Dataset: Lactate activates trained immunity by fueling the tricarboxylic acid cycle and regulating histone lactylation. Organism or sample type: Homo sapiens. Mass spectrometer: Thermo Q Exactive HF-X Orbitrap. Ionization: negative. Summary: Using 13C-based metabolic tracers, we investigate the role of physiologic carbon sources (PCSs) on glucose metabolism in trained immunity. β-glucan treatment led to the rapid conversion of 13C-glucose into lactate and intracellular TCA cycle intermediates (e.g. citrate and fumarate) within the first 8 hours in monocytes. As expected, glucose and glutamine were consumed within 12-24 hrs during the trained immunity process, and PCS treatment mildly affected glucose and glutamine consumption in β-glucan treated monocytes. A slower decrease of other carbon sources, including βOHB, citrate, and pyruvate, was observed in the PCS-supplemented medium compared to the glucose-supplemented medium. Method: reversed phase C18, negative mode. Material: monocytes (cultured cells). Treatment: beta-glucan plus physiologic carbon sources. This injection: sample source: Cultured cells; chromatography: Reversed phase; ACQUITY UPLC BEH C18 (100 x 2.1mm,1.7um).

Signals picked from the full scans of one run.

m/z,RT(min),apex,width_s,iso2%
401.2903,10.37,1.3e4,4,-
163.0249,10.37,1.2e4,7,-
134.8651,10.37,1.2e4,8,-
180.0337,10.37,1.1e4,5,-
229.1444,10.37,1.1e4,8,-
407.2645,10.37,9.6e3,22,-
280.9270,10.38,6.5e4,3,-
393.2949,10.38,5.7e4,5,-
450.2986,10.38,5.5e4,4,-
421.2721,10.38,5.2e4,3,-
417.2234,10.38,3.6e4,4,-
166.9695,10.38,2.8e4,5,-
94.9903,10.38,2.5e4,4,-
376.7751,10.38,2.5e4,4,-
377.7742,10.38,2.0e4,5,-
524.2771,10.38,1.9e4,5,-
910.5210,10.38,1.8e4,5,-
927.7895,10.38,1.6e4,4,-
95.9523,10.38,1.4e4,5,-
126.9530,10.38,1.3e4,7,-
159.0300,10.38,1.3e4,7,-
102.0561,10.38,9.9e3,11,-
167.0351,10.38,9.8e3,13,-
468.1818,10.39,2.7e4,4,-
132.8680,10.39,1.9e4,7,-
91.8126,10.39,1.6e4,5,-
82.8175,10.40,2.5e5,3,-
832.6093,10.40,1.3e5,26,19
399.2514,10.40,1.3e5,3,-
236.1053,10.40,1.2e5,18,-
818.5083,10.40,9.4e4,5,-
221.1546,10.40,8.5e4,49,-
677.5571,10.40,8.5e4,3,-
325.2749,10.40,8.2e4,3,-
491.3137,10.40,7.6e4,3,-
303.7983,10.40,7.5e4,3,-
341.3059,10.40,7.3e4,3,-
82.8183,10.40,7.1e4,3,-
624.5587,10.40,6.5e4,10,-
459.2365,10.40,5.8e4,7,51
